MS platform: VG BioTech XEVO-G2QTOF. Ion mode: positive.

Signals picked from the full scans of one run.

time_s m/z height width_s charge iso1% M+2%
558 153.127 1.3e2 3 - - -
558 114.016 1.1e2 1 - - -
558 479.292 1.9e2 6 - - -
558 223.992 1.4e2 2 - - -
558 163.037 2.8e2 8 - - -
558 113.016 2.4e2 6 - - -
558 195.992 2.2e2 2 - - -
558 479.301 1.5e2 2 - - -
558 284.912 1.2e2 3 - - -
559 142.121 3.3e2 4 - - -
559 281.251 2.0e2 3 - - -
559 151.035 1.5e2 4 - - -
559 106.087 1.5e2 4 - - -
559 160.097 1.4e2 5 - - -
559 158.985 1.3e2 5 - - -
561 158.961 2.6e2 7 - - -
562 186.978 2.4e2 5 - - -
562 156.991 1.9e2 8 - - -
562 326.380 3.5e2 4 - - -
562 353.270 1.7e2 2 - - -
563 286.904 1.4e2 5 - - -
563 112.519 2.8e2 2 - - -
563 188.961 1.9e2 3 - - -
563 182.959 1.9e2 3 - - -
563 158.001 1.1e2 2 - - -
563 130.048 1.9e2 2 - - -
563 142.988 1.2e2 1 - - -
563 160.096 1.2e2 1 - - -
563 140.993 1.1e2 3 - - -
564 165.982 1.3e2 1 - - -
564 182.987 1.2e2 4 - - -
564 113.098 1.1e2 3 - - -
564 143.957 1.1e2 2 - - -
564 223.989 2.0e2 1 - - -
564 326.387 1.7e2 2 - - -
564 255.226 1.1e2 1 - - -
565 279.233 2.4e2 7 - - -
565 85.074 1.4e2 1 - - -
565 130.052 2.1e2 2 - - -
565 158.004 1.3e2 2 - - -
565 186.982 3.7e2 11 - - -
565 131.534 1.8e2 1 - - -
565 284.907 1.8e2 3 - - -
566 113.017 2.8e2 4 - - -
566 223.987 2.6e2 3 - - -
566 182.964 1.2e2 4 - - -
567 297.245 1.3e2 3 - - -
567 109.521 1.8e2 2 - - -
567 255.229 1.2e2 3 - - -
567 110.021 3.0e2 3 - - -
567 335.201 1.2e2 2 - - -
568 186.979 2.3e2 2 - - -
568 190.955 1.3e2 3 - - -
568 147.928 1.2e2 5 - - -
568 114.017 1.2e2 5 - - -
568 449.114 1.2e2 2 - - -
569 91.503 3.3e2 5 - - -
569 141.983 2.1e2 5 - - -
569 158.984 1.3e2 1 - - -
569 165.979 1.2e2 1 - - -
569 113.015 2.8e2 2 - - -
569 112.518 2.6e2 4 - - -
569 281.246 2.0e2 2 - - -
569 158.960 2.0e2 2 - - -
569 130.050 1.7e2 10 - - -
570 188.957 1.7e2 5 - - -
570 141.978 1.4e2 2 - - -
570 225.169 1.1e2 1 - - -
570 158.002 1.9e2 3 - - -
570 131.534 2.7e2 5 - - -
570 153.128 1.5e2 2 - - -
570 128.106 1.4e2 3 - - -
572 190.958 1.8e2 4 - - -
572 311.262 1.3e2 4 - - -
572 281.254 1.1e2 3 - - -
572 186.956 1.1e2 3 - - -
572 113.017 2.7e2 2 - - -
572 158.963 1.8e2 3 - - -
573 186.981 2.8e2 2 - - -
573 295.229 1.3e2 3 - - -
573 132.529 1.2e2 2 - - -
574 158.116 1.2e2 2 - - -
574 149.024 1.1e2 2 - - -
574 279.232 2.6e2 7 - - -
574 281.245 2.1e2 2 - - -
574 149.931 2.0e2 5 - - -
574 190.954 1.6e2 2 - - -
574 128.108 1.3e2 6 - - -
574 148.060 1.6e2 2 - - -
574 182.982 1.1e2 3 - - -
574 255.229 2.5e2 3 - - -
574 147.927 1.2e2 2 - - -
575 158.985 1.6e2 2 - - -
575 140.991 1.4e2 1 - - -
575 163.038 2.6e2 1 - - -
575 160.098 1.4e2 3 - - -
575 113.101 1.1e2 3 - - -
575 281.249 1.9e2 2 - - -
575 195.992 1.4e2 5 - - -
575 283.260 1.1e2 2 - - -
576 156.989 1.9e2 8 - - -
576 147.931 1.2e2 4 - - -
576 90.507 3.6e2 1 - - -
576 91.504 2.5e2 1 - - -
576 188.957 1.6e2 3 - - -
576 255.232 2.8e2 6 - - -
577 131.535 2.1e2 2 - - -
577 190.958 2.0e2 4 - - -
577 128.105 1.5e2 6 - - -
577 355.405 1.5e2 3 - - -
577 182.961 1.3e2 7 - - -
577 94.046 2.1e2 1 - - -
577 160.982 1.3e2 1 - - -
577 178.989 1.2e2 2 - - -
578 149.931 1.4e2 3 - - -
578 225.193 1.3e2 2 - - -
578 381.084 1.1e2 2 - - -
578 91.006 1.3e2 2 - - -
578 335.196 1.2e2 2 - - -
578 186.980 3.2e2 4 - - -
579 110.019 1.9e2 3 - - -
579 153.125 1.3e2 3 - - -
579 223.985 1.9e2 3 - - -
579 284.911 1.7e2 4 - - -
580 141.981 2.6e2 3 - - -
580 91.506 2.2e2 3 - - -
580 140.995 2.2e2 6 - - -
580 335.200 1.8e2 1 - - -
580 156.992 1.9e2 3 - - -
580 156.989 2.5e2 1 - - -
580 113.017 3.0e2 4 - - -
582 94.044 2.3e2 2 - - -
582 148.060 1.9e2 4 - - -
582 165.985 1.3e2 3 - - -
582 381.085 1.3e2 3 - - -
582 178.990 1.2e2 3 - - -
582 143.963 1.2e2 2 - - -
582 283.265 1.5e2 4 - - -
582 313.273 1.4e2 3 - - -
582 256.920 1.3e2 4 - - -
582 110.021 2.7e2 3 - - -
582 182.984 1.2e2 4 - - -
583 109.521 1.2e2 4 - - -
583 158.959 1.7e2 10 - - -
583 169.977 1.2e2 1 - - -
583 113.018 3.0e2 4 - - -
583 91.503 2.2e2 2 - - -
583 147.931 1.4e2 1 - - -
583 281.242 2.0e2 1 - - -
583 182.961 2.2e2 5 - - -
583 153.127 1.5e2 2 - - -
583 225.166 1.5e2 5 - - -
583 195.994 1.2e2 5 - - -
583 227.203 1.1e2 2 - - -
584 188.960 1.9e2 2 - - -
584 148.059 1.7e2 1 - - -
584 186.982 3.5e2 1 - - -
585 141.985 2.5e2 2 - - -
585 156.991 2.0e2 3 - - -
585 355.412 1.3e2 2 - - -
585 256.914 1.2e2 1 - - -
585 148.063 1.5e2 3 - - -
585 99.513 1.1e2 2 - - -
585 158.963 2.0e2 2 - - -
585 147.930 1.8e2 3 - - -
585 128.109 1.4e2 2 - - -
586 142.988 1.3e2 3 - - -
586 188.955 1.8e2 8 - - -
586 141.982 2.3e2 4 - - -
587 131.533 2.1e2 2 - - -
587 279.235 1.2e2 3 - - -
587 255.229 3.4e2 2 - - -
587 128.106 1.8e2 7 - - -
587 279.231 1.4e2 9 - - -
587 132.530 1.3e2 1 - - -
587 141.958 1.2e2 3 - - -
587 158.958 1.4e2 3 - - -
588 223.984 3.4e2 2 - - -
588 89.506 1.1e2 2 - - -
588 284.909 1.7e2 2 - - -
588 160.095 1.2e2 1 - - -
589 147.933 1.9e2 1 - - -
589 455.278 1.2e2 2 - - -
589 142.990 1.5e2 5 - - -
589 225.198 1.2e2 3 - - -
589 163.042 1.1e2 1 - - -
589 455.298 2.4e2 6 - - -
589 165.982 1.4e2 1 - - -
589 186.982 3.4e2 3 - - -
589 223.988 2.8e2 8 - - -
589 110.019 2.8e2 2 - - -
589 141.980 1.4e2 1 - - -
589 91.500 1.4e2 2 - - -
590 142.127 1.6e2 2 - - -
591 354.415 1.3e2 4 - - -
592 158.963 1.4e2 4 - - -
592 91.505 1.8e2 5 - - -
592 132.531 1.4e2 3 - - -
593 279.230 2.4e2 7 - - -
593 113.017 3.1e2 6 - - -
593 148.057 1.9e2 1 - - -
593 522.370 1.6e2 2 - - -
593 227.202 1.4e2 2 - - -
593 130.010 1.2e2 1 - - -
593 497.338 2.3e2 4 - - -
594 156.991 2.2e2 2 - - -
594 522.347 2.0e2 2 - - -
594 281.245 1.5e2 3 - - -
594 89.502 1.3e2 1 - - -
594 141.983 2.7e2 2 - - -
594 186.983 2.5e2 2 - - -
594 176.092 1.4e2 3 - - -
594 99.512 1.2e2 2 - - -
594 195.992 1.7e2 3 - - -
594 523.360 1.6e2 2 - - -
594 158.003 1.2e2 2 - - -
595 284.910 2.2e2 3 - - -
595 94.044 1.4e2 3 - - -
595 335.199 1.3e2 4 - - -
595 149.932 1.3e2 5 - - -
595 147.930 2.0e2 2 - - -
595 153.128 1.5e2 3 - - -
595 160.983 1.2e2 3 - - -
595 91.502 2.3e2 3 - - -
595 171.143 1.2e2 2 - - -
595 255.233 2.9e2 6 - - -
595 342.299 1.4e2 4 - - -
596 522.351 2.0e2 2 - - -
596 186.986 3.2e2 3 - - -
596 109.522 1.3e2 2 - - -
596 130.048 1.8e2 4 - - -
597 158.962 2.1e2 4 - - -
597 148.063 1.5e2 2 - - -
597 163.038 2.0e2 5 - - -
597 223.992 1.8e2 2 - - -
597 281.248 1.9e2 4 - - -
597 131.535 1.1e2 1 - - -
597 283.267 1.3e2 2 - - -
598 225.172 1.2e2 3 - - -
598 256.913 1.1e2 2 - - -
598 182.962 2.4e2 4 - - -
598 284.915 1.4e2 3 - - -
599 139.984 3.7e2 2 - - -
599 223.988 2.3e2 3 - - -
599 188.956 2.0e2 2 - - -
599 156.988 1.7e2 5 - - -
599 113.019 1.6e2 2 - - -
599 101.070 1.4e2 1 - - -
599 143.959 1.1e2 2 - - -
599 91.504 3.4e2 1 - - -
600 182.960 2.2e2 1 - - -
600 158.958 1.7e2 1 - - -
600 297.240 1.6e2 1 - - -
600 153.127 1.5e2 2 - - -
600 140.995 2.8e2 6 - - -
600 163.038 2.0e2 5 - - -
600 284.909 1.8e2 1 - - -
600 109.522 1.6e2 3 - - -
601 131.531 2.7e2 4 - - -
601 223.988 2.2e2 3 - - -
601 255.237 2.5e2 2 - - -
603 223.994 1.7e2 3 - - -
603 225.169 1.6e2 4 - - -
603 160.094 1.2e2 3 - - -
603 223.985 2.1e2 1 - - -
603 225.199 1.3e2 3 - - -
604 186.981 3.5e2 15 - - -
604 182.963 1.6e2 2 - - -
604 256.920 1.4e2 2 - - -
604 283.262 3.0e2 2 - - -
604 297.238 1.3e2 2 - - -
604 130.054 1.2e2 4 - - -
604 140.991 1.6e2 7 - - -
604 176.090 1.5e2 3 - - -
604 176.951 1.2e2 1 - - -
604 286.902 1.2e2 1 - - -
604 102.128 1.5e2 1 - - -
604 190.960 1.1e2 2 - - -
605 156.988 1.6e2 2 - - -
605 131.534 1.7e2 4 - - -
605 178.992 1.3e2 3 - - -
605 279.156 2.4e2 2 - - -
605 195.992 2.2e2 2 - - -
605 143.959 1.6e2 2 - - -
605 171.150 1.4e2 2 - - -
605 522.343 1.2e2 2 - - -
605 114.016 1.2e2 5 - - -
605 205.080 1.1e2 2 - - -
606 522.364 3.5e2 1 - - -
606 141.984 2.9e2 4 - - -
606 156.992 2.7e2 8 - - -
606 148.059 2.1e2 1 - - -
606 205.088 2.0e2 2 - - -
606 153.129 1.7e2 2 - - -
606 317.119 1.5e2 2 - - -
606 142.989 1.1e2 5 - - -
607 147.933 1.2e2 2 - - -
607 255.233 1.8e2 3 - - -
607 182.960 2.2e2 2 - - -
607 128.106 1.7e2 1 - - -
607 279.227 1.2e2 3 - - -
607 186.955 1.2e2 2 - - -
607 130.046 1.1e2 1 - - -
607 251.145 1.5e2 2 - - -
608 106.085 1.6e2 1 - - -
608 160.983 1.3e2 3 - - -
608 178.993 1.2e2 4 - - -
608 130.050 2.5e2 1 - - -
608 195.993 1.2e2 3 - - -
608 94.046 1.5e2 4 - - -
608 102.033 1.2e2 2 - - -
609 279.163 1.8e2 2 - - -
609 160.095 1.2e2 3 - - -
609 91.504 2.2e2 3 - - -
609 112.519 3.4e2 7 - - -
609 279.232 1.4e2 2 - - -
609 151.035 1.3e2 5 - - -
609 99.512 1.1e2 5 - - -
610 148.061 2.2e2 1 - - -
610 284.908 2.2e2 2 - - -
610 354.408 1.3e2 3 - - -
610 89.507 1.1e2 5 - - -
610 171.143 1.6e2 1 - - -
610 94.044 1.2e2 1 - - -
610 158.984 1.2e2 4 - - -
610 223.983 2.0e2 6 - - -
611 90.510 3.2e2 2 - - -
611 225.196 1.6e2 2 - - -
611 148.058 1.9e2 3 - - -
611 182.961 1.5e2 4 - - -
611 114.015 1.5e2 3 - - -
611 225.176 1.1e2 6 - - -
611 153.128 1.4e2 5 - - -
613 149.931 1.7e2 6 - - -
613 195.995 1.8e2 2 - - -
613 190.956 1.5e2 6 - - -
613 281.247 1.2e2 3 - - -
613 142.127 2.3e2 2 - - -
613 165.985 1.6e2 4 - - -
613 158.118 1.5e2 4 - - -
613 178.995 1.2e2 1 - - -
613 284.265 1.1e2 4 - - -
614 153.960 1.1e2 4 - - -
614 188.957 2.1e2 4 - - -
614 130.050 2.7e2 1 - - -
614 160.097 1.3e2 2 - - -
614 90.502 2.8e2 4 - - -
614 255.232 1.4e2 4 - - -
614 381.085 1.3e2 3 - - -
614 241.215 1.1e2 2 - - -
615 85.075 1.7e2 3 - - -
615 110.520 1.1e2 2 - - -
615 223.993 1.9e2 2 - - -
615 89.509 1.3e2 2 - - -
615 171.147 1.2e2 2 - - -
616 284.269 1.1e2 1 - - -
616 182.960 1.9e2 6 - - -
616 158.964 1.3e2 1 - - -
616 149.022 1.3e2 3 - - -
616 279.236 1.2e2 2 - - -
617 109.522 2.1e2 2 - - -
617 163.033 1.9e2 1 - - -
617 130.049 2.2e2 3 - - -
617 195.991 1.3e2 3 - - -
617 113.100 1.2e2 2 - - -
617 154.987 1.2e2 2 - - -
618 89.503 1.8e2 3 - - -
618 160.094 1.1e2 1 - - -
618 284.911 3.2e2 2 - - -
618 94.044 1.5e2 2 - - -
618 176.094 1.6e2 1 - - -
618 286.907 1.6e2 5 - - -
618 143.957 1.5e2 1 - - -
618 282.911 1.2e2 3 - - -
619 147.931 1.6e2 2 - - -
619 149.929 1.5e2 2 - - -
619 267.267 1.5e2 3 - - -
619 142.989 1.3e2 2 - - -
619 279.229 1.7e2 4 - - -
619 151.036 1.4e2 4 - - -
619 188.953 2.1e2 2 - - -
619 141.981 1.5e2 1 - - -
619 284.259 1.2e2 2 - - -
619 156.995 1.2e2 2 - - -
620 91.502 2.7e2 5 - - -
620 182.984 1.6e2 3 - - -
620 190.953 2.1e2 2 - - -
620 182.958 1.2e2 1 - - -
620 240.159 1.2e2 1 - - -
620 163.039 2.3e2 4 - - -
620 190.957 1.8e2 6 - - -
620 267.273 1.3e2 4 - - -
620 158.963 1.3e2 3 - - -
621 113.017 3.2e2 2 - - -
621 178.989 1.4e2 2 - - -
621 158.118 1.2e2 7 - - -
621 165.980 1.2e2 3 - - -
621 283.256 3.8e2 3 - - -
621 182.960 2.0e2 5 - - -
621 153.130 1.1e2 1 - - -
